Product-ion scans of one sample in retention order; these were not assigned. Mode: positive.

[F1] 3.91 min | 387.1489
96.075 128
98.096 128
109.069 175
118.054 137
126.131 156
127.130 184
132.081 122
135.043 999
160.893 134
167.999 175
169.102 125
180.982 125
185.126 178
192.991 150
225.905 156
259.006 215
268.024 169
290.064 162
295.226 197
300.899 128
303.955 134
372.128 206

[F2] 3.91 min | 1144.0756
103.132 284
114.973 315
132.976 277
223.048 323
223.094 999
223.126 330
224.096 269
241.079 254
242.094 307
273.040 323
361.206 323
568.959 338
639.933 330
706.326 300
729.068 300
780.678 277
830.699 300
858.002 392
908.712 277
943.968 515
944.029 292
1133.530 315

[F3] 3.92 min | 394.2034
109.098 198
118.065 198
120.045 594
122.071 248
123.023 180
130.992 234
134.068 211
135.045 310
136.051 234
150.090 481
160.039 999
165.073 189
175.087 216
193.127 414
202.080 185
230.901 225
231.131 211
245.121 338
246.143 189
250.894 211
259.065 185
291.146 230

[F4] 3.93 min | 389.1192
55.047 63
89.041 62
105.032 76
106.043 41
135.044 999
136.048 207
137.040 58
138.132 73
150.089 55
156.105 61
159.061 73
166.077 62
175.089 56
202.113 76
227.869 48
234.993 51
257.114 56
259.966 58
270.153 50
291.683 76
295.999 48
387.218 56

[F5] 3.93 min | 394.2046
108.052 458
118.069 422
123.023 825
135.042 660
136.042 935
145.055 541
149.025 513
157.046 403
158.088 403
160.038 697
162.095 358
165.070 999
185.213 422
190.039 367
202.077 458
231.034 394
232.149 412
244.880 367
245.148 715
264.012 367
270.870 486
275.056 504

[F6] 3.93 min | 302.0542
103.095 473
110.990 999
123.113 344
135.935 462
145.055 376
156.969 344
158.093 526
185.015 376
210.256 526
212.989 462
214.048 408
217.947 322
223.087 387
239.959 344
242.178 172
243.189 290
255.085 311
266.102 333
270.032 849
271.049 516
274.215 354
282.005 258

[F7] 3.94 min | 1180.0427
223.090 254
228.961 169
259.054 999
259.119 192
260.052 209
260.061 181
261.068 226
338.034 158
784.676 226
820.622 361
852.624 203
867.046 186
921.006 277
935.396 169
941.145 164
944.000 502
944.947 175
945.008 186
995.884 181
999.537 198
1002.635 164
1149.029 175

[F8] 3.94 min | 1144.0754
57.954 417
164.930 323
222.971 302
223.094 999
223.152 295
224.097 539
225.098 216
225.143 251
241.110 244
413.119 259
594.818 288
656.865 295
685.623 259
786.645 237
795.878 259
834.956 244
846.590 223
860.722 280
880.844 273
886.121 309
921.797 280
943.973 654

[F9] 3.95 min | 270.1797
60.932 20
87.117 20
103.054 24
115.054 28
141.070 163
153.069 91
154.074 39
165.070 727
166.077 999
167.080 119
178.077 97
179.087 164
180.087 39
181.100 516
182.105 80

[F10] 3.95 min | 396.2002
93.874 142
93.937 153
95.030 171
98.059 179
109.044 157
114.119 164
122.067 150
123.022 539
136.075 160
151.014 211
160.036 150
165.068 999
166.077 197
185.005 204
203.114 139
212.162 208
220.139 146
225.095 146
248.039 142
278.122 157
291.164 146
307.142 153

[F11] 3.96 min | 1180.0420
163.062 255
239.081 181
259.055 999
259.085 206
259.132 196
260.058 260
263.075 186
344.920 176
395.301 176
453.924 250
586.725 162
638.952 186
749.737 201
766.997 206
768.812 176
805.588 196
845.237 240
882.535 274
943.973 279
944.037 181
944.979 166
1027.985 186

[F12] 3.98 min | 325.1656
109.043 519
111.044 539
116.052 549
130.075 569
133.045 490
141.084 529
143.096 559
211.829 500
220.059 480
221.065 549
227.069 799
234.071 999
235.079 569
236.093 480
240.064 529
241.095 470
245.061 500
246.072 519
247.079 789
248.074 679
262.105 879
282.905 490

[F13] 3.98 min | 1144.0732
94.040 101
181.081 127
209.034 127
222.095 98
223.094 999
224.095 400
226.148 98
259.055 110
388.869 136
394.293 98
654.292 110
680.832 110
762.621 101
770.192 125
861.873 187
913.002 89
936.839 95
943.986 329
944.959 139
945.773 92
946.992 127
984.286 92

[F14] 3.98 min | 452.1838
98.062 333
127.995 394
186.897 303
200.149 295
201.924 447
204.089 310
221.107 590
231.088 340
232.089 416
239.090 310
247.120 598
248.120 560
274.133 310
290.156 553
296.825 325
313.207 295
314.204 318
314.829 325
328.158 340
329.152 303
344.170 999
436.151 310

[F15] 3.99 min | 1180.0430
104.955 215
204.031 239
217.020 172
223.078 205
239.014 177
259.057 999
259.142 167
260.054 158
261.061 215
364.824 158
474.178 191
755.120 134
831.784 215
899.950 153
905.722 158
938.009 186
943.979 306
944.091 191
944.988 186
945.035 220
946.606 234
972.612 153

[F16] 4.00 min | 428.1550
72.030 197
100.075 999
123.118 201
129.015 217
139.011 162
146.087 166
151.137 170
156.110 194
171.091 205
190.860 178
193.094 166
194.074 190
202.102 174
203.108 182
215.088 182
215.886 190
235.097 170
242.931 194
272.141 186
285.169 174
295.975 170
313.915 182

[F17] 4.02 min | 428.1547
100.076 999
101.081 331
118.062 372
134.965 337
145.048 189
172.016 402
187.844 154
190.069 171
190.090 278
202.102 236
216.120 272
238.159 225
259.055 195
295.198 154
299.089 213
299.227 165
310.868 278
329.240 242
331.175 148
331.208 213
351.158 230
397.187 136

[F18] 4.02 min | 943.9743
173.122 791
267.158 811
294.894 583
310.882 583
332.767 936
357.267 583
495.941 770
519.008 624
524.714 770
567.271 541
569.301 853
581.937 999
598.069 624
623.440 791
674.727 562
700.672 770
716.365 728
717.681 583
739.087 728
754.655 686
766.643 853
860.686 811

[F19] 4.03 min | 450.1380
56.931 435
78.016 514
100.084 514
104.965 406
113.107 930
120.950 386
141.138 594
182.988 406
193.052 465
211.039 376
213.978 455
214.045 534
218.932 435
228.052 425
239.079 544
242.051 445
243.027 425
254.069 514
363.075 445
416.882 425
447.187 603
448.185 999

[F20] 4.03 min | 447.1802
109.062 509
113.105 845
114.113 461
128.105 442
138.983 403
141.140 999
142.143 423
149.056 480
156.849 403
181.105 528
185.072 432
185.105 403
211.041 807
223.048 403
232.188 557
234.871 557
242.057 461
305.056 451
319.056 605
325.053 519
363.073 461
447.184 768

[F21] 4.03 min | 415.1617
145.055 272
150.036 473
152.026 236
160.114 278
178.031 999
180.037 325
181.065 319
192.050 266
205.002 272
216.122 319
220.053 331
247.122 242
251.102 236
253.917 349
264.973 296
267.057 325
291.139 236
303.164 278
315.960 236
323.068 307
355.212 260
357.188 260

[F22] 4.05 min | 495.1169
116.105 88
123.122 88
128.103 75
166.075 73
170.864 70
176.084 101
194.094 92
220.960 90
226.962 68
246.856 99
246.990 66
259.055 999
259.930 64
260.057 161
275.859 141
278.075 92
293.181 77
319.939 103
339.049 77
350.878 73
380.142 99
478.182 86

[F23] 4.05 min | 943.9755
259.072 283
322.911 214
350.927 207
386.870 327
445.050 182
452.827 346
462.984 239
546.981 214
562.167 276
572.783 195
583.744 182
588.722 270
601.243 214
606.790 176
606.986 207
622.779 214
642.978 189
666.691 189
679.617 226
724.668 220
806.650 176
943.984 999

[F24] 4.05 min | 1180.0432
119.014 141
134.997 84
173.848 91
208.057 89
215.071 115
258.953 115
259.058 999
260.058 89
261.058 98
263.169 103
277.074 96
337.661 115
571.798 108
603.319 89
664.027 89
795.962 115
935.609 96
942.882 79
943.455 86
943.997 541
944.064 120
944.978 232

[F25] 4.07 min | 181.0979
115.053 104
128.061 20
139.050 32
140.057 22
141.067 82
142.073 23
152.061 45
165.069 999
166.010 22
166.076 275
167.080 48
168.054 23
178.076 109
179.082 60

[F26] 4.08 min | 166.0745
49.076 183
66.926 240
72.916 249
77.068 179
99.961 244
111.845 209
115.054 485
134.967 231
135.115 192
139.053 999
139.977 214
140.060 319
151.835 205
152.950 214
158.056 170
163.054 720
164.060 899
166.073 886

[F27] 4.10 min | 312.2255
66.893 377
98.096 999
117.070 251
128.063 298
160.959 304
167.081 251
168.086 304
183.101 337
184.108 648
185.056 304
185.117 787
194.054 304
196.114 265
197.897 298
212.145 450
224.152 271
238.165 258
253.111 258
268.206 278
276.914 278
295.205 251
296.208 265

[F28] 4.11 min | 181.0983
115.055 98
141.069 122
152.061 62
153.067 27
163.051 34
164.061 44
165.070 999
166.076 244
167.078 34
178.075 92
179.084 33

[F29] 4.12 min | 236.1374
107.088 387
124.056 591
133.054 376
136.049 462
137.026 365
142.119 999
143.055 54
143.128 483
152.950 387
161.133 430
162.957 548
170.050 354
179.075 462
192.081 462
194.090 387
206.935 494

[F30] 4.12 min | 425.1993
118.065 397
119.062 219
123.116 182
130.066 406
131.074 237
132.074 196
143.093 333
144.081 233
146.089 187
147.114 306
165.072 228
173.132 178
190.083 821
192.097 182
202.112 242
231.153 205
238.986 173
284.695 342
342.952 182
351.167 999
352.173 342
354.931 182

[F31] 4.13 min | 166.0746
97.965 864
107.904 96
119.079 749
124.846 634
134.143 999
139.056 711
163.054 615
164.065 807

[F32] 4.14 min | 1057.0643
106.990 251
134.016 224
135.006 265
136.077 517
200.950 293
318.790 210
358.194 335
416.106 251
622.690 203
625.067 203
632.743 238
676.595 342
727.994 272
738.769 272
756.603 398
786.696 363
804.831 391
880.620 224
913.826 238
943.984 999
944.037 272
945.204 245

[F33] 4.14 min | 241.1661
103.049 706
119.086 999
131.078 568
138.086 706
142.076 792
144.090 654
147.083 809
152.953 706
156.075 516
159.028 895
168.079 568
169.074 500
170.098 603
172.118 758
181.087 878
182.087 671
183.090 861
184.172 551
197.113 723
199.123 861
212.882 809
215.124 637

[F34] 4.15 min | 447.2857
112.068 218
140.067 229
167.012 195
170.945 201
191.901 240
197.111 229
226.127 195
235.134 257
245.148 290
251.092 190
282.173 234
289.888 206
310.953 212
311.894 229
314.190 201
320.070 262
324.856 229
327.171 206
337.106 234
363.229 190
376.894 218
447.288 999

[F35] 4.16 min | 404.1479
100.075 278
110.104 263
130.065 263
141.134 278
143.119 942
145.051 278
158.920 258
171.146 999
185.005 268
202.100 258
210.037 252
211.040 546
216.027 422
239.075 263
246.013 644
248.017 376
263.227 258
277.133 273
288.152 268
295.951 252
328.230 283
359.921 252

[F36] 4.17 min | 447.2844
102.092 174
153.002 125
159.073 194
166.159 166
184.134 170
198.093 150
202.108 138
207.991 150
208.117 138
233.011 174
241.194 174
249.116 146
284.021 202
293.877 178
304.893 125
323.215 133
326.095 121
335.172 154
337.811 121
366.712 142
384.939 142
447.290 999

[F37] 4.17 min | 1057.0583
101.120 292
136.042 190
136.073 379
139.049 233
310.686 190
393.305 219
403.024 328
462.788 241
479.851 219
692.808 190
743.613 211
791.801 219
819.033 182
844.114 233
845.711 219
847.819 262
890.327 248
933.607 262
935.506 321
943.989 999
944.994 255
991.988 182

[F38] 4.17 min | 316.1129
107.049 760
119.083 566
123.116 537
128.002 477
147.042 537
154.033 999
158.925 700
168.076 551
196.081 477
197.076 700
203.020 477
204.905 715
210.091 566
260.051 760
260.074 984
261.058 596
272.015 626
275.060 790
297.079 611
301.088 626
302.085 581
314.218 566

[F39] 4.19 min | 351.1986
101.062 294
123.120 315
145.051 427
159.071 331
207.098 294
220.110 427
236.146 310
239.099 545
251.097 358
252.092 529
253.110 406
266.116 486
272.915 342
278.114 438
279.120 358
280.133 999
281.139 401
283.160 294
294.148 342
295.143 310
308.158 577
351.201 812

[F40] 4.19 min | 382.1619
84.893 551
101.951 420
104.056 411
110.100 430
112.087 598
112.110 654
116.104 420
125.014 719
143.089 476
185.062 467
202.109 448
234.070 411
256.056 439
264.993 439
267.196 411
271.058 999
273.050 411
283.055 719
285.079 401
321.089 430
331.211 411
340.113 420

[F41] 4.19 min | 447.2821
113.107 527
116.102 486
123.116 486
171.104 416
179.827 638
185.110 625
197.072 333
202.108 638
212.052 500
227.971 999
244.171 777
258.869 638
278.138 625
284.179 721
285.106 416
285.203 333
324.221 430
343.874 402
344.133 486
359.245 374
372.263 458
437.199 361

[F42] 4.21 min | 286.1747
71.922 121
102.047 96
111.105 83
133.011 89
141.060 89
141.073 179
142.070 143
154.067 85
155.072 89
165.069 809
166.077 999
166.873 121
167.077 271
171.098 83
173.036 85
178.075 102
179.088 215
180.095 130
181.100 790
182.107 155
183.106 98
225.077 96

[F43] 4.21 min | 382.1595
104.025 327
105.067 314
110.094 538
112.111 762
123.120 307
125.015 570
130.030 282
145.122 327
159.048 346
198.121 295
203.068 282
211.869 301
254.046 365
273.055 301
283.058 999
284.065 346
285.042 327
287.038 314
291.350 333
315.854 307
339.151 314
382.162 685

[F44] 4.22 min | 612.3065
102.065 195
164.072 163
174.855 201
182.084 188
194.092 131
196.105 134
196.809 128
210.094 278
225.156 185
243.111 147
253.126 201
253.143 262
270.156 999
271.163 243
274.090 147
294.201 128
310.125 128
325.157 144
350.184 198
390.995 147
416.183 153
424.020 140

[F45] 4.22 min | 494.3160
97.088 149
105.070 232
107.086 159
119.016 344
119.083 175
121.106 179
143.085 159
157.106 192
160.944 162
161.133 152
161.890 169
163.115 328
173.135 182
177.129 162
192.103 999
193.104 235
250.185 169
282.146 155
285.214 235
290.922 169
324.221 162
345.341 165

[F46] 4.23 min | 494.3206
105.071 243
107.043 205
119.014 723
120.093 219
121.066 238
123.076 219
144.088 280
145.104 224
154.134 233
156.086 210
159.117 308
175.150 397
192.104 999
193.106 392
194.105 215
197.137 205
235.179 261
243.133 219
268.213 219
333.864 224
340.215 303
399.988 238

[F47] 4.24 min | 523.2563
82.960 193
217.072 160
220.094 184
233.098 199
234.111 175
245.106 420
260.110 253
274.110 160
286.129 190
287.138 392
288.144 782
289.139 163
332.135 661
333.139 317
361.020 175
363.141 166
378.192 392
422.173 181
450.174 217
451.191 193
479.284 247
523.263 999

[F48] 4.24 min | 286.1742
123.082 243
136.970 221
144.042 232
145.045 281
155.082 270
160.076 265
165.068 270
166.076 740
180.092 281
181.100 999
182.106 356
185.121 286
186.121 270
190.158 437
191.124 265
193.157 286
195.118 232
202.108 302
216.993 216
225.185 292
242.091 238
277.067 221

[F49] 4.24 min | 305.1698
120.085 757
132.039 612
142.067 660
160.061 531
161.874 757
172.123 999
173.119 580
184.964 934
203.863 531
203.974 773
210.120 693
215.080 628
244.114 564
247.084 660
253.146 757
260.091 660
262.104 693
262.910 789
270.147 660
275.122 515
278.181 886
292.145 660

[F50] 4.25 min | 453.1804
47.975 443
57.986 515
131.067 566
143.032 989
153.973 453
162.059 649
171.018 598
185.075 484
186.060 422
221.923 474
229.072 587
231.077 433
232.059 803
233.069 546
245.940 546
273.089 700
274.074 803
295.140 546
318.072 999
335.084 587
359.260 505
360.094 525

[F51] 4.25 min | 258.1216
128.060 430
129.076 252
131.055 262
138.919 267
138.959 272
141.065 292
145.074 242
150.050 292
152.065 618
153.070 455
154.073 381
158.081 257
158.805 292
165.069 999
165.094 257
166.075 465
168.053 257
184.079 262
193.072 445
211.074 910
212.071 406
212.090 317

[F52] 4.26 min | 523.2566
91.053 200
114.097 145
172.160 156
201.133 170
205.077 231
221.105 223
227.094 145
233.101 351
234.102 164
245.103 506
259.119 184
287.131 189
288.143 999
289.144 175
331.130 284
332.135 790
333.133 242
348.912 164
378.184 167
387.213 150
425.754 211
479.301 159

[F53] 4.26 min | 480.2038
102.087 134
149.112 139
166.124 264
171.109 136
207.041 161
210.100 153
226.087 131
227.088 237
243.931 159
254.082 220
257.097 142
258.072 136
269.101 448
283.073 206
293.985 170
298.095 142
301.092 264
315.094 999
316.097 431
341.236 145
359.126 529
360.124 161

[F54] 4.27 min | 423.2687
97.953 110
102.093 105
121.075 430
122.086 97
123.113 101
130.987 86
158.983 114
198.065 86
207.090 92
217.063 90
226.893 101
231.149 999
232.148 461
237.140 94
244.752 86
267.109 90
273.091 110
279.098 92
312.900 92
313.205 176
314.204 90
336.831 105

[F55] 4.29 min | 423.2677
103.102 216
121.022 175
121.077 379
148.835 270
152.154 183
159.061 200
160.086 158
169.043 162
177.089 262
210.114 175
217.134 187
220.913 246
231.147 999
231.174 171
232.153 171
258.876 200
259.081 216
266.024 183
278.194 175
313.199 191
315.132 166
406.206 175

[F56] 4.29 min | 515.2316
119.960 652
120.074 985
124.114 724
153.068 724
165.058 565
183.085 565
193.072 652
225.098 724
238.940 695
266.144 637
271.099 797
287.102 681
289.141 565
303.161 999
306.192 724
357.918 652
358.378 869
358.921 594
370.709 565
378.870 709
404.235 608
513.464 594

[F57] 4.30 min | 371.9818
87.921 471
109.104 375
121.035 442
121.928 557
177.945 317
184.999 432
185.143 163
188.063 365
199.064 202
207.104 154
213.262 298
226.102 317
237.106 298
239.103 259
244.865 423
249.144 288
259.058 999
278.148 298
330.209 365
331.027 327

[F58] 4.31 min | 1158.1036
142.005 174
150.184 121
166.850 99
227.121 91
237.109 999
238.113 86
520.434 153
551.436 107
587.120 107
724.963 107
764.293 129
766.727 83
793.247 91
804.679 102
878.690 88
917.018 83
922.034 75
922.614 94
935.676 94
945.012 179
946.980 78
972.184 142

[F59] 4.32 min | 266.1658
97.065 652
101.949 326
105.069 293
125.013 999
161.935 434
182.098 565
194.091 304
222.125 532
249.131 271

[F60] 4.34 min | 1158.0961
134.997 122
199.008 161
213.135 136
237.106 999
237.148 197
238.114 430
241.105 143
304.088 132
523.909 140
567.974 165
584.144 136
711.373 132
760.880 140
822.289 158
833.284 168
845.816 183
871.601 125
913.773 143
918.285 125
943.980 165
945.013 136
1020.292 165

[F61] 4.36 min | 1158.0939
48.062 202
166.188 163
186.929 144
208.264 118
237.107 999
238.113 366
239.086 255
239.112 150
255.127 144
309.127 118
399.173 144
537.794 118
659.118 180
685.931 157
731.187 134
797.064 150
850.952 209
922.759 153
944.002 434
944.989 193
945.029 166
1054.652 121

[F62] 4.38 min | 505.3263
66.001 102
153.091 104
161.209 110
174.125 999
175.132 279
176.136 106
192.133 175
213.076 110
226.085 169
229.856 110
253.847 106
259.087 116
263.110 116
283.066 220
298.086 187
299.069 112
302.250 108
304.087 106
309.694 112
315.095 879
316.102 187
318.111 104

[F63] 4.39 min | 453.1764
115.007 423
117.001 360
124.043 378
136.077 468
143.032 999
173.017 531
174.062 513
176.036 369
198.104 477
200.095 387
201.065 459
201.080 828
209.086 378
209.169 342
226.070 414
227.061 540
237.091 432
251.089 468
273.092 351
276.054 414
335.088 450
354.185 477

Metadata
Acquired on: maXis
Study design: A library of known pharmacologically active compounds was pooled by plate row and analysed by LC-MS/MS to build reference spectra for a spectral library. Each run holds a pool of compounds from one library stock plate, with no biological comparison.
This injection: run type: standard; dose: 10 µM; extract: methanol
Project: NIH Pharmacologically Active Library
Repository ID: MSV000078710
